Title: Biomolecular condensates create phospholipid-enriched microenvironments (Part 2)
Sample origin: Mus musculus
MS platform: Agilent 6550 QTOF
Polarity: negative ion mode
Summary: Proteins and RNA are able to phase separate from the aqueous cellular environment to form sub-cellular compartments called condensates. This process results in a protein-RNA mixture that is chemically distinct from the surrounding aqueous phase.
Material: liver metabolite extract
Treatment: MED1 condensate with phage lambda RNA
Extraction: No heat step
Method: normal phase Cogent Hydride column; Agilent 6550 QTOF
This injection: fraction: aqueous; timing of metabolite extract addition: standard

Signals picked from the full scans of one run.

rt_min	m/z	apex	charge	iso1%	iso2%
0.99	735.025	1.4e4	-	-	-
0.99	795.027	1.4e4	-	-	-
0.99	715.025	1.4e4	-	-	-
0.99	813.029	1.4e4	-	-	-
0.99	475.013	1.4e4	-	-	-
0.99	521.014	1.4e4	-	-	-
0.99	580.020	1.4e4	-	-	-
0.99	632.023	1.4e4	-	-	-
0.99	791.029	1.3e4	-	-	-
0.99	827.030	1.3e4	-	-	-
0.99	853.033	1.3e4	-	-	-
0.99	778.031	1.3e4	-	-	-
0.99	815.031	1.3e4	-	-	-
0.99	779.027	1.3e4	-	-	-
0.99	817.031	1.3e4	-	-	-
0.99	574.018	1.2e4	-	-	-
0.99	820.032	1.2e4	-	-	-
0.99	841.033	1.2e4	-	-	-
0.99	857.031	1.2e4	-	-	-
1.00	181.842	3.5e4	-	-	-
1.00	309.000	3.5e4	-	-	-
1.00	268.993	3.0e4	-	-	-
1.00	417.007	3.0e4	-	-	-
1.00	385.001	2.6e4	-	-	-
1.00	352.995	2.6e4	-	-	-
1.00	449.011	2.5e4	-	-	-
1.00	983.002	2.5e4	-	-	-
1.00	473.009	2.3e4	-	-	-
1.00	523.009	2.3e4	-	-	-
1.00	423.008	2.2e4	-	-	-
1.00	563.016	2.1e4	-	-	-
1.00	481.013	2.1e4	-	-	-
1.00	201.040	2.1e4	-	-	-
1.00	487.012	2.0e4	-	-	-
1.00	399.009	2.0e4	-	-	-
1.00	163.914	2.0e4	-	-	-
1.00	256.986	1.9e4	-	-	-
1.00	687.019	1.9e4	1	67	-
1.00	573.011	1.8e4	-	-	-
1.00	183.033	1.8e4	-	-	-
1.00	537.014	1.8e4	-	-	-
1.00	429.008	1.8e4	-	-	-
1.00	511.013	1.8e4	-	-	-
1.00	587.016	1.8e4	-	-	-
1.00	397.004	1.7e4	-	-	-
1.00	685.019	1.7e4	-	-	-
1.00	204.992	1.7e4	-	-	-
1.00	431.010	1.7e4	-	-	-
1.00	292.990	1.7e4	-	-	-
1.00	419.008	1.7e4	-	-	-
1.00	569.015	1.7e4	-	-	-
1.00	699.021	1.7e4	-	-	-
1.00	577.017	1.7e4	-	-	-
1.00	561.015	1.6e4	-	-	-
1.00	633.020	1.6e4	-	-	-
1.00	669.023	1.6e4	-	-	-
1.00	543.016	1.6e4	-	-	-
1.00	683.022	1.6e4	-	-	-
1.00	695.023	1.6e4	-	-	-
1.00	657.023	1.6e4	-	-	-
1.00	559.011	1.6e4	-	-	-
1.00	461.012	1.6e4	-	-	-
1.00	583.017	1.6e4	-	-	-
1.00	579.016	1.6e4	-	-	-
1.00	495.013	1.6e4	-	-	-
1.00	603.016	1.6e4	-	-	-
1.00	483.014	1.6e4	-	-	-
1.00	777.372	1.6e4	-	-	-
1.00	609.017	1.6e4	-	-	-
1.00	379.005	1.5e4	-	-	-
1.00	497.012	1.5e4	-	-	-
1.00	439.008	1.5e4	-	-	-
1.00	180.034	1.5e4	-	-	-
1.00	787.027	1.5e4	-	-	-
1.00	529.012	1.5e4	-	-	-
1.00	527.011	1.5e4	-	-	-
1.00	471.007	1.5e4	-	-	-
1.00	312.999	1.5e4	-	-	-
1.00	751.025	1.5e4	-	-	-
1.00	433.011	1.5e4	-	-	-
1.00	733.025	1.5e4	-	-	-
1.00	731.023	1.5e4	-	-	-
1.00	723.023	1.5e4	-	-	-
1.00	717.022	1.5e4	-	-	-
1.00	571.017	1.5e4	-	-	-
1.00	639.021	1.5e4	-	-	-
1.00	533.014	1.5e4	-	-	-
1.00	615.018	1.5e4	-	-	-
1.00	709.025	1.5e4	-	-	-
1.00	312.010	1.5e4	-	-	-
1.00	721.024	1.4e4	-	-	-
1.00	665.021	1.4e4	-	-	-
1.00	469.011	1.4e4	-	-	-
1.00	743.024	1.4e4	-	-	-
1.00	741.026	1.4e4	-	-	-
1.00	670.028	1.4e4	-	-	-
1.00	566.016	1.4e4	-	-	-
1.00	706.026	1.3e4	-	-	-
1.00	310.002	1.3e4	-	-	-
1.00	732.028	1.3e4	-	-	-
1.00	753.027	1.3e4	-	-	-
1.00	752.029	1.3e4	-	-	-
1.00	516.018	1.3e4	-	-	-
1.00	851.032	1.3e4	-	-	-
1.00	538.017	1.3e4	-	-	-
1.00	680.027	1.3e4	-	-	-
1.00	708.030	1.3e4	-	-	-
1.00	776.033	1.3e4	-	-	-
1.00	833.029	1.3e4	-	-	-
1.00	819.030	1.2e4	-	-	-
1.00	724.027	1.2e4	-	-	-
1.00	712.027	1.2e4	-	-	-
1.00	762.029	1.2e4	-	-	-
1.00	742.024	1.2e4	-	-	-
1.02	397.070	3.6e4	-	-	-
1.02	195.031	3.5e4	-	-	-
1.02	200.004	2.7e4	-	-	-
1.02	317.008	2.4e4	-	-	-
1.02	302.997	2.4e4	-	-	-
1.02	491.003	2.2e4	-	-	-
1.02	463.100	2.0e4	-	-	-
1.02	320.991	1.9e4	-	-	-
1.02	387.008	1.8e4	-	-	-
1.02	381.007	1.6e4	-	-	-
1.02	465.010	1.6e4	-	-	-
1.02	567.298	1.5e4	-	-	-
1.02	275.000	1.5e4	-	-	-
1.02	411.010	1.5e4	-	-	-
1.02	225.002	1.5e4	-	-	-
1.02	357.004	1.5e4	-	-	-
1.02	383.009	1.4e4	-	-	-
1.02	400.016	1.3e4	-	-	-
1.02	771.028	1.3e4	-	-	-
1.02	457.011	1.3e4	-	-	-
1.02	556.019	1.3e4	-	-	-
1.02	424.011	1.2e4	-	-	-
1.02	594.021	1.2e4	-	-	-
1.02	638.024	1.2e4	-	-	-
1.02	672.028	1.2e4	-	-	-
1.02	692.024	1.2e4	-	-	-
1.02	628.024	1.1e4	-	-	-
1.04	169.018	4.1e4	-	-	-
1.04	218.989	4.1e4	-	-	-
1.04	270.985	3.1e4	-	-	-
1.04	235.954	3.0e4	-	-	-
1.04	157.956	2.7e4	-	-	-
1.04	142.994	2.2e4	-	-	-
1.04	234.996	2.1e4	-	-	-
1.04	443.920	2.1e4	-	-	-
1.04	159.940	1.7e4	-	-	-
1.04	658.038	1.5e4	-	-	-
1.04	499.101	1.5e4	-	-	-
1.04	662.030	1.5e4	-	-	-
1.04	323.007	1.4e4	-	-	-
1.04	213.043	1.4e4	-	-	-
1.04	360.003	1.4e4	-	-	-
1.04	676.030	1.2e4	-	-	-
1.04	682.027	1.2e4	-	-	-
1.05	117.929	4.0e4	-	-	-
1.05	216.854	2.9e4	-	-	-
1.05	241.073	2.6e4	-	-	-
1.05	234.922	2.6e4	-	-	-
1.05	252.884	2.5e4	-	-	-
1.05	374.050	2.2e4	-	-	-
1.05	238.980	2.0e4	-	-	-
1.05	363.008	1.8e4	-	-	-
1.05	255.089	1.7e4	-	-	-
1.05	334.063	1.7e4	-	-	-
1.05	289.002	1.5e4	-	-	-
1.05	300.012	1.4e4	-	-	-
1.05	374.010	1.3e4	-	-	-
1.05	506.018	1.3e4	-	-	-
1.05	619.277	1.2e4	-	-	-
1.05	829.031	1.2e4	-	-	-
1.07	361.996	4.3e4	-	-	-
1.07	140.986	4.1e4	-	-	-
1.07	405.018	3.7e4	1	42	-
1.07	100.934	3.4e4	-	-	-
1.07	329.035	3.2e4	-	-	-
1.07	309.102	2.8e4	-	-	-
1.07	254.882	2.7e4	-	-	-
1.07	132.923	2.5e4	-	-	-
1.07	349.096	2.1e4	-	-	-
1.07	114.935	1.8e4	-	-	-
1.07	607.131	1.8e4	-	-	-
1.07	202.999	1.8e4	-	-	-
1.07	674.033	1.7e4	-	-	-
1.07	416.004	1.7e4	-	-	-
1.07	199.027	1.6e4	-	-	-
1.07	324.010	1.6e4	-	-	-
1.07	656.032	1.5e4	-	-	-
1.07	645.085	1.4e4	-	-	-
1.07	351.008	1.4e4	-	-	-
1.07	694.027	1.3e4	-	-	-
1.07	605.262	1.3e4	-	-	-
1.09	393.192	4.2e4	-	-	-
1.09	363.181	2.6e4	-	-	-
1.09	501.179	2.4e4	-	-	-
1.09	696.024	2.3e4	1	70	86
1.09	515.195	2.1e4	-	-	-
1.09	300.996	1.9e4	-	-	-
1.09	305.004	1.5e4	-	-	-
1.09	439.014	1.3e4	-	-	-
1.09	700.026	1.2e4	-	-	-
1.10	485.012	1.4e4	-	-	-
1.10	853.031	1.1e4	-	-	-
1.12	865.501	4.4e4	1	57	-
1.12	117.019	4.2e4	-	-	-
1.12	94.995	3.6e4	-	-	-
1.12	122.976	3.2e4	-	-	-
1.12	185.013	2.7e4	-	-	-
1.12	313.065	1.7e4	-	-	-
1.12	161.010	1.5e4	-	-	-
1.12	350.011	1.4e4	-	-	-
1.12	825.029	1.2e4	-	-	-
1.14	231.996	2.0e4	-	-	-
1.14	190.999	1.7e4	-	-	-
1.14	391.093	1.6e4	-	-	-
1.14	815.029	1.3e4	-	-	-
1.14	650.026	1.2e4	-	-	-
1.15	433.069	2.0e4	-	-	-
1.15	373.085	1.8e4	-	-	-
1.15	419.078	1.8e4	-	-	-
1.15	262.997	1.5e4	-	-	-
1.15	270.004	1.4e4	-	-	-
1.15	634.044	1.2e4	-	-	-
1.17	435.083	3.8e4	-	-	-
1.17	234.005	2.0e4	-	-	-
1.17	302.011	1.5e4	-	-	-
1.17	229.000	1.4e4	-	-	-
1.17	649.069	1.3e4	-	-	-
1.19	422.229	2.1e4	-	-	-
1.19	339.011	1.7e4	-	-	-
1.19	254.009	1.4e4	-	-	-
1.19	348.009	1.3e4	-	-	-
1.19	200.992	1.3e4	-	-	-
1.19	216.986	1.3e4	-	-	-
1.19	385.011	1.3e4	-	-	-
1.19	288.008	1.3e4	-	-	-
1.19	837.031	1.2e4	-	-	-
1.19	566.019	1.1e4	-	-	-
1.20	115.004	2.0e4	-	-	-
1.20	508.045	1.9e4	-	-	-
1.20	340.043	1.5e4	-	-	-
1.20	487.237	1.4e4	-	-	-
1.20	819.027	1.3e4	-	-	-
1.20	839.033	1.3e4	-	-	-
1.20	630.022	1.3e4	-	-	-
1.20	799.130	1.3e4	-	-	-
1.20	845.028	1.2e4	-	-	-
1.20	222.985	1.2e4	-	-	-
1.20	516.018	1.2e4	-	-	-
1.20	823.030	1.2e4	-	-	-
1.20	556.019	1.2e4	-	-	-
1.20	320.004	1.2e4	-	-	-
1.20	873.033	1.2e4	-	-	-
1.20	644.026	1.2e4	-	-	-
1.20	887.032	1.1e4	-	-	-
1.22	449.099	4.4e4	1	28	-
1.22	218.079	3.1e4	-	-	-
1.22	183.004	2.5e4	-	-	-
1.22	790.379	2.2e4	-	-	-
1.22	135.971	2.1e4	-	-	-
1.22	416.088	2.0e4	-	-	-
1.22	357.007	1.5e4	-	-	-
1.22	453.009	1.4e4	-	-	-
1.22	635.023	1.3e4	-	-	-
1.22	799.026	1.3e4	-	-	-
1.22	351.047	1.3e4	-	-	-
1.22	785.028	1.3e4	-	-	-
1.22	789.029	1.3e4	-	-	-
1.22	793.028	1.3e4	-	-	-
1.22	813.027	1.2e4	-	-	-
1.22	849.032	1.2e4	-	-	-
1.22	877.033	1.2e4	-	-	-
1.24	317.038	3.3e4	-	-	-
1.24	431.088	2.9e4	-	-	-
1.24	89.025	2.9e4	-	-	-
1.24	173.057	2.4e4	-	-	-
1.24	126.905	2.0e4	-	-	-
1.24	351.013	1.8e4	-	-	-
1.24	222.950	1.7e4	-	-	-
1.24	247.094	1.6e4	-	-	-
1.24	218.007	1.3e4	-	-	-
1.24	797.028	1.2e4	-	-	-
1.24	809.030	1.2e4	-	-	-
1.24	498.018	1.2e4	-	-	-
1.24	821.031	1.2e4	-	-	-
1.24	847.031	1.2e4	-	-	-
1.24	909.034	1.2e4	-	-	-
1.24	594.019	1.1e4	-	-	-
1.24	835.032	1.1e4	-	-	-
1.24	596.023	1.1e4	-	-	-
1.24	570.019	1.1e4	-	-	-
1.25	328.169	2.9e4	-	-	-
1.25	613.567	1.7e4	-	-	-
1.25	599.552	1.5e4	-	-	-
1.25	330.162	1.5e4	-	-	-
1.25	773.025	1.5e4	-	-	-
1.25	641.598	1.5e4	-	-	-
1.25	196.986	1.4e4	-	-	-
1.25	749.023	1.3e4	-	-	-
1.25	765.027	1.3e4	-	-	-
1.25	851.029	1.2e4	-	-	-
1.25	817.030	1.2e4	-	-	-
1.25	859.034	1.2e4	-	-	-
1.25	805.027	1.2e4	-	-	-
1.25	791.028	1.2e4	-	-	-
1.25	831.028	1.1e4	-	-	-
1.25	875.032	1.1e4	-	-	-
1.27	692.339	2.6e4	-	-	-
1.27	963.279	2.0e4	-	-	-
1.27	272.002	1.5e4	-	-	-
1.27	598.021	1.1e4	-	-	-
1.29	658.238	4.0e4	-	-	-
1.29	809.563	3.8e4	-	-	-
1.29	965.278	2.3e4	-	-	-
1.29	718.259	1.8e4	-	-	-
1.29	730.294	1.7e4	-	-	-
1.29	679.021	1.4e4	-	-	-
1.29	484.014	1.2e4	-	-	-
1.29	632.022	1.1e4	-	-	-
1.30	408.996	3.4e4	-	-	-
1.30	358.998	3.4e4	-	-	-
1.30	935.317	2.8e4	1	63	51
1.30	426.994	2.3e4	-	-	-
1.30	280.985	1.9e4	-	-	-
1.30	605.015	1.7e4	-	-	-
1.30	619.018	1.7e4	-	-	-
1.30	625.020	1.6e4	-	-	-
1.30	264.997	1.5e4	-	-	-
1.30	262.998	1.5e4	-	-	-
1.30	483.010	1.4e4	-	-	-
1.30	236.999	1.3e4	-	-	-
1.30	301.002	1.3e4	-	-	-
1.30	915.037	1.2e4	-	-	-
1.32	294.987	3.8e4	-	-	-
1.32	776.972	3.3e4	-	-	-
1.32	376.989	3.2e4	-	-	-
1.32	495.303	3.1e4	-	-	-
1.32	452.999	1.9e4	-	-	-
1.32	585.012	1.7e4	-	-	-
1.32	407.008	1.7e4	-	-	-
1.32	323.002	1.5e4	-	-	-
1.32	931.038	1.4e4	-	-	-
1.32	661.019	1.4e4	-	-	-
1.32	521.012	1.4e4	-	-	-
1.32	289.004	1.4e4	-	-	-
1.32	913.036	1.2e4	-	-	-
1.32	332.014	1.2e4	-	-	-
1.32	286.001	1.2e4	-	-	-
1.32	580.021	1.2e4	-	-	-
1.33	564.344	4.0e4	-	-	-
1.33	621.306	3.3e4	-	-	-
1.33	242.990	2.5e4	-	-	-
1.33	435.002	2.4e4	-	-	-
1.33	402.999	2.1e4	-	-	-
1.33	667.021	1.5e4	-	-	-
1.33	207.003	1.5e4	-	-	-
1.33	319.000	1.4e4	-	-	-
1.33	138.891	1.4e4	-	-	-
1.33	447.009	1.3e4	-	-	-
1.33	584.017	1.1e4	-	-	-
1.33	574.019	1.0e4	-	-	-
1.35	595.450	3.7e4	-	-	-
1.35	485.002	2.1e4	-	-	-
1.35	517.010	2.0e4	-	-	-
1.35	305.010	1.8e4	-	-	-
1.35	274.998	1.4e4	-	-	-
1.35	196.989	1.3e4	-	-	-
1.35	333.004	1.3e4	-	-	-
1.37	501.443	2.9e4	-	-	-
1.37	487.426	2.3e4	-	-	-
1.37	543.489	2.1e4	-	-	-
1.37	585.536	2.0e4	-	-	-
1.37	529.475	2.0e4	-	-	-
1.37	557.505	1.8e4	-	-	-
1.37	515.458	1.8e4	-	-	-
1.37	571.520	1.7e4	-	-	-
1.37	565.015	1.5e4	-	-	-
1.37	325.000	1.4e4	-	-	-
1.37	240.998	1.2e4	-	-	-
1.37	329.020	1.1e4	-	-	-
1.39	599.476	3.9e4	-	-	-
1.39	375.304	3.5e4	-	-	-
1.39	262.016	2.0e4	-	-	-
1.39	525.018	1.6e4	-	-	-
1.39	435.083	1.6e4	-	-	-
1.39	275.023	1.6e4	-	-	-
1.39	775.023	1.3e4	-	-	-
1.39	122.976	1.2e4	-	-	-
1.39	602.020	1.0e4	-	-	-
1.40	356.139	4.5e4	-	-	-
1.40	337.143	4.2e4	-	-	-
1.40	390.241	3.9e4	-	-	-
1.40	471.202	2.8e4	-	-	-
1.40	371.281	1.9e4	-	-	-
1.40	331.003	1.4e4	-	-	-
1.40	562.022	1.1e4	-	-	-
1.42	352.009	1.6e4	-	-	-
